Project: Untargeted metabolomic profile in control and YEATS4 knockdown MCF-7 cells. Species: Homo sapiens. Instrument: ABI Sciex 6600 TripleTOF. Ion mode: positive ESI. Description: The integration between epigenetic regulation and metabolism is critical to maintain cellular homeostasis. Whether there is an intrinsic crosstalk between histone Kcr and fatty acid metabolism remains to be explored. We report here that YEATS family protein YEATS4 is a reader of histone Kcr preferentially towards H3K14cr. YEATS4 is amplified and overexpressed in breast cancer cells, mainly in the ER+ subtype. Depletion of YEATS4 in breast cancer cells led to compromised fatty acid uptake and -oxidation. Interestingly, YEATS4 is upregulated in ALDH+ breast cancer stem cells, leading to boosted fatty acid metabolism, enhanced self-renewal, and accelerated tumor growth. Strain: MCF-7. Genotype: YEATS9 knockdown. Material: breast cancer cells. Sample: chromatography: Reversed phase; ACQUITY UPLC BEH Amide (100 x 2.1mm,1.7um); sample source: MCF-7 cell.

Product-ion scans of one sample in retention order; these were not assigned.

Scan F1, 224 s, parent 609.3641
- 155.016|41
- 165.893|14
- 177.064|14
- 178.047|14
- 193.117|14
- 195.105|14
- 201.828|14
- 222.220|14
- 236.064|27
- 280.984|27
- 293.293|27
- 317.086|27
- 361.281|27
- 367.332|55
- 401.902|27
- 428.659|27
- 429.189|100
- 435.671|27
- 443.027|27
- 459.006|27
- 465.211|41
- 607.358|27

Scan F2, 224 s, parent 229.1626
- 44.052|16
- 56.966|16
- 69.072|41
- 70.069|87
- 78.981|8
- 86.099|100
- 87.895|8
- 100.998|8
- 102.088|8
- 116.077|85
- 126.975|8
- 138.959|16
- 146.930|8
- 152.042|7
- 153.177|7
- 156.897|7
- 169.103|8
- 182.989|8
- 183.110|16
- 193.919|8
- 225.053|8
- 229.166|16

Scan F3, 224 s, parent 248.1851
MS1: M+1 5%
- 57.071|9
- 60.082|10
- 85.029|89
- 86.034|60
- 87.034|57
- 95.030|4
- 112.053|100
- 146.112|3
- 189.103|3

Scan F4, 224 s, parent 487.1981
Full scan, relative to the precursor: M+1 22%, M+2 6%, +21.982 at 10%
- 112.055|100
- 244.103|6

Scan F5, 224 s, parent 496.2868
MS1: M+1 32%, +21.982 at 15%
- 112.055|100
- 155.012|3
- 244.103|9
- 311.267|14

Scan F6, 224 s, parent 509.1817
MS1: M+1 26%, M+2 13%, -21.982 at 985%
- 134.034|13
- 266.084|100

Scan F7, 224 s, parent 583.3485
- 57.072|4
- 71.087|4
- 81.074|4
- 85.102|4
- 95.086|9
- 97.106|4
- 98.989|4
- 109.104|4
- 111.120|4
- 134.036|8
- 139.127|4
- 155.016|93
- 243.039|4
- 249.268|4
- 266.086|49
- 267.284|15
- 317.076|18
- 341.321|100
- 411.319|8
- 421.286|18
- 429.340|11
- 565.326|9

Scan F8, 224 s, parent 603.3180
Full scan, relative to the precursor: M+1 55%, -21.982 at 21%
- 98.994|13
- 135.113|13
- 147.081|13
- 149.093|13
- 152.968|13
- 153.139|13
- 155.016|100
- 157.103|13
- 173.133|26
- 189.167|40
- 259.222|26
- 269.236|53
- 287.249|66
- 317.076|40
- 341.319|80
- 342.327|40
- 343.323|66
- 361.286|76
- 421.297|26
- 429.317|26
- 441.259|26
- 567.363|26

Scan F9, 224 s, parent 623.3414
- 133.108|6
- 176.972|6
- 177.815|6
- 184.080|6
- 189.134|6
- 203.056|6
- 243.004|6
- 245.239|6
- 261.812|6
- 265.010|6
- 271.239|6
- 283.049|6
- 289.254|18
- 317.078|6
- 335.087|12
- 341.313|12
- 342.308|6
- 343.318|18
- 363.303|47
- 443.275|30
- 574.899|12
- 623.341|100

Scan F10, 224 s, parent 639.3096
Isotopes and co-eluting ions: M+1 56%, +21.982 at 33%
- 112.050|10
- 130.039|3
- 185.080|7
- 204.197|7
- 244.107|3
- 246.237|3
- 265.012|3
- 269.229|3
- 270.231|3
- 271.258|3
- 288.265|3
- 289.254|3
- 317.076|3
- 318.083|3
- 335.085|3
- 360.989|3
- 361.288|10
- 362.288|13
- 440.746|7
- 459.243|10
- 623.330|16
- 639.301|100

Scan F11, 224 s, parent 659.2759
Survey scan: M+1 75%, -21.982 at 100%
- 89.059|8
- 197.140|4
- 198.017|4
- 260.724|4
- 308.718|4
- 309.821|4
- 320.302|4
- 324.744|4
- 325.084|4
- 325.794|8
- 327.045|8
- 330.846|4
- 339.801|4
- 340.709|4
- 347.673|4
- 360.295|4
- 362.293|8
- 479.206|100
- 490.184|8
- 629.793|8
- 639.312|26
- 659.279|19

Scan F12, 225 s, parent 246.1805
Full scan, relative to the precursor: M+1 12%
- 85.032|100

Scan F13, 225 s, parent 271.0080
- 60.081|4
- 85.030|100
- 100.993|11
- 128.990|12
- 134.060|4
- 152.076|9

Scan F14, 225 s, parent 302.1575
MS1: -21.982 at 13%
- 59.062|100
- 112.055|57

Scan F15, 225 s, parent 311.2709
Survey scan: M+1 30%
- 41.040|15
- 55.057|46
- 57.032|30
- 59.060|61
- 67.056|30
- 69.072|61
- 71.048|15
- 73.883|15
- 79.051|15
- 81.071|100
- 83.087|76
- 93.077|46
- 95.086|61
- 97.106|30
- 107.089|30
- 109.104|30
- 112.055|46
- 121.105|30
- 179.137|30
- 182.989|30
- 210.988|30
- 311.274|30

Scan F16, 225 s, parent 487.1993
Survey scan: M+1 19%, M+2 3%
- 112.053|100
- 244.103|6

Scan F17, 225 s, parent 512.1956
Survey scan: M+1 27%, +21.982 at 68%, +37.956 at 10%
- 112.055|93
- 134.042|5
- 137.049|9
- 244.110|9
- 266.086|100
- 267.084|7
- 268.089|5
- 269.093|5
- 284.145|5

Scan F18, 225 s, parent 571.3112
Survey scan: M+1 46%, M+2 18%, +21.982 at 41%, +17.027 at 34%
- 83.087|5
- 95.086|10
- 107.086|10
- 112.053|26
- 124.908|5
- 135.120|5
- 155.016|10
- 172.987|5
- 195.134|5
- 197.138|5
- 211.151|10
- 219.205|5
- 231.175|5
- 237.231|5
- 244.088|5
- 268.080|5
- 290.927|5
- 310.311|5
- 311.272|100
- 328.231|44
- 335.092|10
- 386.296|10

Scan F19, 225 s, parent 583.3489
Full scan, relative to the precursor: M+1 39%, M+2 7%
- 71.088|5
- 83.086|5
- 85.104|4
- 97.102|8
- 98.985|4
- 109.104|4
- 137.135|4
- 155.012|75
- 249.268|6
- 267.277|13
- 311.269|4
- 317.073|22
- 328.236|4
- 341.321|100
- 411.339|4
- 421.286|18
- 429.340|10
- 565.339|7

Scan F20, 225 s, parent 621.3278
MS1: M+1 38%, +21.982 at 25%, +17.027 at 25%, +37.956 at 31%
- 83.087|21
- 129.061|21
- 149.124|10
- 151.114|10
- 155.021|31
- 157.107|10
- 185.134|10
- 203.056|21
- 203.180|10
- 260.304|10
- 261.044|21
- 267.275|31
- 269.245|21
- 287.252|31
- 317.078|21
- 341.308|94
- 361.294|91
- 429.337|21
- 441.241|31
- 565.343|21
- 603.332|21
- 621.328|100

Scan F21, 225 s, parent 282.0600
- 82.998|18
- 98.982|55
- 122.972|18
- 126.855|18
- 136.070|37
- 150.976|100
- 152.047|18
- 168.988|37
- 177.075|37
- 187.108|16
- 189.774|16
- 190.967|16
- 191.793|16
- 193.088|16
- 194.842|16
- 198.135|16
- 198.981|16
- 199.227|16
- 210.056|18
- 236.040|37
- 241.008|18
- 247.735|18

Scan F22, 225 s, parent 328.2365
- 60.059|4
- 70.067|100
- 72.082|8
- 86.098|10
- 95.091|4
- 98.986|4
- 107.092|4
- 116.071|8
- 132.101|4
- 154.939|6
- 169.138|38
- 183.152|14
- 185.177|4
- 196.042|6
- 196.950|8
- 197.138|4
- 198.967|15
- 214.961|32
- 215.154|4
- 226.967|6
- 232.971|4

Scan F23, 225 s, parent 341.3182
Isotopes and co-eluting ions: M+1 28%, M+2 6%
- 46.064|50
- 57.073|100
- 59.064|25
- 59.941|25
- 69.074|25
- 70.063|25
- 71.087|75
- 73.073|50
- 85.105|25
- 86.086|25
- 95.067|25
- 98.980|25
- 111.086|25
- 112.053|50
- 114.096|25
- 123.120|50
- 126.057|25
- 133.056|25
- 180.069|50
- 214.963|75
- 222.986|50
- 250.982|50

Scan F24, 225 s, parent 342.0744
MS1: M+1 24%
- 70.067|6
- 71.089|6
- 98.975|21
- 99.094|9
- 110.979|14
- 112.053|36
- 150.002|39
- 168.012|11
- 193.033|9
- 194.026|6
- 210.027|100
- 210.986|9
- 222.030|14
- 224.040|6
- 228.998|6
- 240.999|15
- 252.971|6
- 282.040|6
- 304.086|6

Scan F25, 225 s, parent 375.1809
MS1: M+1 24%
- 140.995|9
- 143.992|4
- 148.085|4
- 149.074|4
- 150.002|9
- 152.081|4
- 154.070|4
- 162.959|4
- 165.074|9
- 167.091|4
- 178.102|4
- 179.084|4
- 209.100|17
- 210.025|13
- 225.119|22
- 226.128|9
- 226.972|9
- 256.977|9
- 340.141|17
- 357.165|25
- 358.151|17
- 375.182|100

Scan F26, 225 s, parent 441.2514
- 59.946|7
- 110.048|7
- 120.080|100
- 130.052|14
- 132.087|7
- 147.013|7
- 147.162|7
- 148.068|7
- 173.135|7
- 176.080|7
- 198.023|7
- 205.130|7
- 225.110|7
- 231.111|7
- 234.867|7
- 240.008|7
- 249.133|21
- 259.120|21
- 267.146|14
- 340.146|14
- 375.187|21
- 378.179|21

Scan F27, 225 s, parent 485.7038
- 44.903|25
- 73.897|25
- 83.908|25
- 88.027|25
- 112.052|100
- 115.999|25
- 121.109|25
- 129.915|25
- 141.855|25
- 158.142|25
- 172.942|25
- 188.873|25
- 195.938|25
- 242.074|25
- 243.743|25
- 253.943|25
- 273.898|25
- 282.012|25
- 312.930|75
- 339.405|50
- 384.963|100
- 426.018|75

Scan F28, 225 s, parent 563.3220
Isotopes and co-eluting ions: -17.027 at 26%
- 95.091|25
- 103.876|25
- 111.120|25
- 131.862|25
- 147.063|25
- 151.830|25
- 155.017|25
- 157.906|25
- 183.124|25
- 218.040|25
- 265.261|25
- 312.930|50
- 320.086|25
- 321.072|25
- 323.060|25
- 337.675|25
- 339.301|100
- 339.996|25
- 341.339|25
- 355.427|25
- 359.740|25
- 458.232|50

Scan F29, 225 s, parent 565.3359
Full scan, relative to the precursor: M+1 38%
- 41.038|15
- 97.103|15
- 112.052|15
- 123.120|15
- 127.149|15
- 137.133|15
- 155.017|30
- 169.207|15
- 221.862|15
- 267.286|15
- 270.892|15
- 282.815|15
- 329.204|15
- 341.318|100
- 352.989|15
- 354.929|15
- 373.026|15
- 382.350|15
- 384.957|15
- 415.018|15
- 444.992|30
- 474.985|30

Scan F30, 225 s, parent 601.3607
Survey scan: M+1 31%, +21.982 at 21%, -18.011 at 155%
- 155.014|14
- 317.073|3
- 335.077|4
- 339.301|3
- 341.321|100
- 342.311|3
- 421.289|6
- 429.343|3
- 565.339|3

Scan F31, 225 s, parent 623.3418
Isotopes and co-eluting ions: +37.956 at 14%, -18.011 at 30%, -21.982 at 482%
- 95.069|5
- 138.002|5
- 141.932|5
- 150.083|5
- 155.010|5
- 203.062|10
- 221.193|5
- 261.051|5
- 265.021|5
- 267.279|10
- 271.248|10
- 283.030|10
- 317.081|10
- 341.326|68
- 357.048|10
- 363.318|15
- 380.174|10
- 421.294|10
- 429.331|10
- 443.281|25
- 481.310|10
- 623.337|100

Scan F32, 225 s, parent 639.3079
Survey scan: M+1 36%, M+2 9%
- 84.090|3
- 108.093|3
- 112.055|45
- 121.936|3
- 229.820|3
- 233.188|3
- 244.098|10
- 245.002|3
- 249.255|3
- 262.321|3
- 288.270|7
- 300.777|3
- 317.078|3
- 347.306|3
- 349.299|3
- 362.296|10
- 458.241|7
- 459.240|7
- 583.283|7
- 623.334|14
- 629.218|7
- 639.305|100

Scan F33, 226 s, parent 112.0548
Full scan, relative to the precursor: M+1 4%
- 40.020|3
- 42.037|5
- 52.020|8
- 67.032|36
- 68.016|20
- 69.047|28
- 71.026|3
- 94.044|17
- 95.026|100
- 112.053|28

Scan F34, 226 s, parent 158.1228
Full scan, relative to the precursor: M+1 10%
- 40.021|5
- 42.034|11
- 44.049|11
- 56.049|16
- 57.935|11
- 58.067|44
- 67.031|21
- 68.014|11
- 70.066|27
- 71.074|16
- 72.083|21
- 84.082|16
- 85.095|11
- 86.100|27
- 94.041|11
- 95.030|27
- 98.097|27
- 98.979|16
- 102.056|100
- 112.116|21
- 128.921|11
- 158.123|99

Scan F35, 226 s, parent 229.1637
- 41.039|7
- 43.055|3
- 44.054|7
- 56.967|7
- 58.069|3
- 59.059|3
- 69.070|10
- 70.067|83
- 86.100|59
- 98.102|3
- 100.994|3
- 107.089|3
- 116.073|100
- 138.964|7
- 146.923|7
- 156.167|3
- 158.119|10
- 169.103|3
- 181.085|3
- 183.099|10

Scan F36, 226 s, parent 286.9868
- 56.962|6
- 86.096|12
- 95.067|6
- 98.063|6
- 98.980|6
- 112.047|18
- 112.928|12
- 116.076|12
- 120.089|6
- 125.038|6
- 150.167|6
- 154.939|87
- 169.947|6
- 172.950|18
- 183.087|6
- 196.950|30
- 198.963|41
- 214.967|100
- 216.972|6
- 226.969|12
- 232.967|6
- 246.897|6

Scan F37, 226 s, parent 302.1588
- 42.033|7
- 59.062|100
- 70.067|7
- 112.055|46

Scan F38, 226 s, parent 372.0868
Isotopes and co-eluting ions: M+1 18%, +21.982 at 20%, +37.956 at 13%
- 43.991|13
- 46.064|13
- 59.060|66
- 60.041|13
- 70.066|26
- 80.014|13
- 101.061|13
- 111.050|13
- 112.055|100
- 129.069|13
- 136.062|40
- 141.103|26
- 150.005|40
- 168.010|40
- 169.099|26
- 182.989|26
- 196.010|26
- 198.989|66
- 226.959|26
- 227.968|40
- 229.139|26
- 271.005|26

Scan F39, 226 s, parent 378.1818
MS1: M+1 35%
- 45.015|20
- 46.066|40
- 85.949|20
- 87.115|20
- 102.058|20
- 112.046|20
- 120.084|100
- 130.060|20
- 134.034|20
- 135.087|20
- 136.082|20
- 146.067|20
- 167.062|20
- 168.010|20
- 177.852|20
- 201.116|20
- 204.948|20
- 229.107|80
- 249.144|40
- 318.160|40
- 330.146|40
- 378.187|40

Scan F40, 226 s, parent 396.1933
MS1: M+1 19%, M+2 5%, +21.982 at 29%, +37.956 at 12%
- 120.083|100
- 249.133|8
- 267.142|4

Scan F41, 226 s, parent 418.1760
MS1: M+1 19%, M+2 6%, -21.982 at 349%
- 86.098|13
- 103.052|6
- 120.084|61
- 129.061|6
- 142.053|6
- 170.049|13
- 173.131|13
- 174.040|6
- 175.136|13
- 198.931|6
- 213.168|6
- 223.912|6
- 226.961|19
- 244.978|32
- 271.107|19
- 274.978|13
- 299.114|13
- 317.006|34
- 317.126|100
- 339.824|13
- 356.172|32
- 418.173|76

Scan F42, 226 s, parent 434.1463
- 42.034|25
- 72.093|25
- 155.021|25
- 173.090|25
- 182.884|25
- 188.069|25
- 198.943|25
- 226.989|25
- 257.074|25
- 261.105|25
- 299.083|25
- 312.972|25
- 316.105|25
- 317.128|50
- 321.110|25
- 333.004|25
- 342.129|25
- 343.993|25
- 356.183|25
- 360.103|100
- 418.173|50
- 434.141|50

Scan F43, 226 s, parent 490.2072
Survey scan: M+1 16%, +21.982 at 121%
- 40.923|4
- 56.940|4
- 105.032|4
- 112.053|100
- 113.057|42
- 114.056|12
- 115.060|4
- 212.149|4
- 230.071|4
- 235.170|4
- 244.105|8
- 245.103|4
- 246.098|4
- 247.105|8
- 260.009|4
- 329.893|4
- 339.980|4
- 368.968|4
- 369.992|4
- 388.960|4
- 430.013|12
- 434.223|8

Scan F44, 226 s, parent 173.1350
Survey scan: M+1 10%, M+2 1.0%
- 41.039|5
- 42.036|15
- 44.051|8
- 59.061|11
- 69.071|56
- 73.069|4
- 86.099|100
- 127.130|17

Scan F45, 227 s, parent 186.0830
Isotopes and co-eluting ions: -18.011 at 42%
- 43.012|10
- 44.051|10
- 54.082|10
- 59.063|20
- 69.071|49
- 71.065|10
- 71.938|10
- 73.041|10
- 77.983|10
- 82.068|10
- 84.998|60
- 86.100|100
- 98.064|10
- 99.056|10
- 103.015|20
- 103.957|10
- 106.069|10
- 112.027|10
- 113.007|30
- 115.053|10
- 127.135|20
- 168.048|20

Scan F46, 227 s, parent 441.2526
- 46.066|9
- 74.058|9
- 98.973|9
- 116.080|9
- 120.083|100
- 130.036|9
- 173.135|27
- 207.123|9
- 226.016|9
- 233.941|9
- 236.963|9
- 249.132|27
- 256.975|27
- 259.122|9
- 265.330|9
- 267.151|18
- 303.263|9
- 308.965|9
- 318.127|9
- 360.172|18
- 368.242|18
- 378.174|36

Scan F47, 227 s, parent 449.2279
- 55.055|50
- 72.080|100
- 74.099|100
- 104.052|100
- 116.071|50
- 119.052|100
- 157.092|50
- 206.133|50
- 245.070|50
- 252.143|50
- 256.977|50
- 281.000|50
- 287.833|50
- 301.782|50
- 316.915|100
- 328.995|50
- 348.026|50
- 362.764|50
- 378.176|100
- 401.012|50
- 418.757|50
- 436.216|50

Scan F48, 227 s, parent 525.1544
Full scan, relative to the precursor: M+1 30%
- 56.937|16
- 62.908|16
- 134.009|16
- 151.839|16
- 201.233|16
- 234.027|16
- 266.173|16
- 268.738|31
- 282.059|100
- 339.304|31
- 340.304|98
- 346.997|16
- 353.298|16
- 374.983|16
- 390.892|16
- 404.913|16
- 426.035|16
- 426.903|16
- 431.118|16
- 435.025|31
- 437.465|16
- 439.009|16

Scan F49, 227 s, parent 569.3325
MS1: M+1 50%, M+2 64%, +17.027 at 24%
- 47.991|20
- 83.087|40
- 94.067|20
- 155.014|80
- 160.952|20
- 173.129|20
- 185.957|20
- 187.056|20
- 196.069|20
- 200.871|20
- 230.916|20
- 237.788|20
- 252.882|20
- 282.066|40
- 296.236|20
- 299.063|20
- 305.929|20
- 317.081|40
- 327.299|100
- 340.301|40
- 407.270|40
- 551.319|40

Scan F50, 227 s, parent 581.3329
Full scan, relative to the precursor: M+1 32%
- 83.087|9
- 95.090|6
- 98.986|9
- 109.032|6
- 111.124|6
- 135.121|6
- 151.159|6
- 155.014|100
- 163.149|6
- 222.254|6
- 243.037|6
- 247.244|22
- 265.264|48
- 299.058|6
- 317.071|24
- 339.301|81
- 409.309|6
- 419.283|6
- 427.342|6
- 563.316|11

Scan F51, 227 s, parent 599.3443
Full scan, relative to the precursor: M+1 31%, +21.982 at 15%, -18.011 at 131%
- 155.016|11
- 265.270|9
- 266.263|4
- 317.076|6
- 335.079|4
- 339.301|100
- 340.309|4
- 427.330|3
- 563.319|4
- 564.320|4

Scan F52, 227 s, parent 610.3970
- 102.973|9
- 122.098|9
- 155.014|19
- 167.137|19
- 181.857|9
- 184.079|80
- 219.120|9
- 221.094|28
- 223.859|9
- 225.954|9
- 228.067|9
- 265.264|19
- 267.031|9
- 281.057|28
- 317.073|9
- 326.971|9
- 335.095|9
- 339.296|100
- 355.085|47
- 419.277|19
- 427.315|19
- 610.401|28

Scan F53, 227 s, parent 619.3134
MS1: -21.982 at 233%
- 144.830|25
- 148.070|25
- 150.103|25
- 155.012|50
- 156.150|25
- 156.922|25
- 159.201|25
- 183.849|25
- 185.828|25
- 190.909|25
- 196.077|25
- 197.086|25
- 283.039|75
- 310.048|50
- 341.316|50
- 342.326|100
- 359.266|50
- 398.012|50
- 439.245|50
- 498.981|75
- 556.996|50
- 566.338|50

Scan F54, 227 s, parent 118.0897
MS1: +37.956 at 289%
- 40.944|4
- 42.031|4
- 44.013|4
- 44.983|4
- 45.999|4
- 48.967|4
- 51.989|4
- 54.983|4
- 56.056|4
- 58.066|100
- 58.903|4
- 59.075|24
- 59.962|4
- 61.006|4
- 61.918|5
- 63.895|4
- 64.883|4
- 65.076|4
- 67.928|4
- 68.916|5
- 91.056|5
- 118.094|14

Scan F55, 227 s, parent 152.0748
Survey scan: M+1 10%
- 41.015|5
- 42.922|5
- 43.030|6
- 43.935|5
- 45.069|5
- 45.901|5
- 55.032|6
- 58.068|6
- 77.040|6
- 79.060|17
- 82.041|6
- 92.055|12
- 93.055|6
- 106.067|47
- 107.076|100
- 108.090|6
- 109.052|17
- 110.035|29
- 124.073|6
- 134.065|32
- 135.035|23
- 137.085|6

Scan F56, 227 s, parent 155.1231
- 41.959|29
- 67.054|67
- 69.010|33
- 69.963|33
- 71.946|33
- 72.945|33
- 79.041|33
- 81.048|33
- 82.067|33
- 84.080|33
- 84.962|67
- 86.099|33
- 95.921|67
- 98.983|33
- 107.079|33
- 111.090|33
- 112.921|33
- 113.958|33
- 119.070|100
- 120.084|67
- 128.061|33
- 151.088|33

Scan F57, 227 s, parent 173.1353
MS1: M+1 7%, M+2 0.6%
- 41.040|15
- 42.035|29
- 44.051|21
- 45.034|5
- 59.062|22
- 69.070|53
- 73.064|4
- 86.099|100
- 127.129|11

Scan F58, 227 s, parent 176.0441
- 42.034|9
- 44.051|17
- 45.037|9
- 46.999|9
- 47.949|9
- 57.056|9
- 57.988|9
- 58.996|35
- 61.012|9
- 69.071|26
- 69.946|9
- 70.067|9
- 71.061|9
- 74.934|17
- 84.046|100
- 85.012|17
- 86.096|78
- 86.996|26
- 112.022|43
- 118.088|17
- 127.124|26
- 130.036|26

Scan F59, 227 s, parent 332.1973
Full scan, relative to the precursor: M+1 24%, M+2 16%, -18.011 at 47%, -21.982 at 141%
- 48.962|9
- 60.047|18
- 72.080|36
- 86.062|27
- 89.114|27
- 92.012|9
- 98.987|18
- 112.058|100
- 123.063|18
- 127.986|9
- 131.060|9
- 132.109|18
- 155.012|9
- 156.932|9
- 159.034|18
- 163.994|9
- 166.870|9
- 168.970|9
- 184.948|36
- 210.980|18
- 211.959|18
- 218.954|36

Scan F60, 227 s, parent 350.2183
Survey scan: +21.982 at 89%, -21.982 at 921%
- 57.019|50
- 98.983|50
- 112.056|100
- 129.864|50
- 132.074|50
- 138.058|100
- 142.028|50
- 147.093|100
- 148.094|50
- 169.101|50
- 217.965|50
- 221.153|43
- 229.021|50
- 248.968|100
- 253.164|100
- 260.005|50
- 265.307|50
- 275.102|50
- 276.016|50
- 285.314|50
- 293.196|50
- 332.191|50
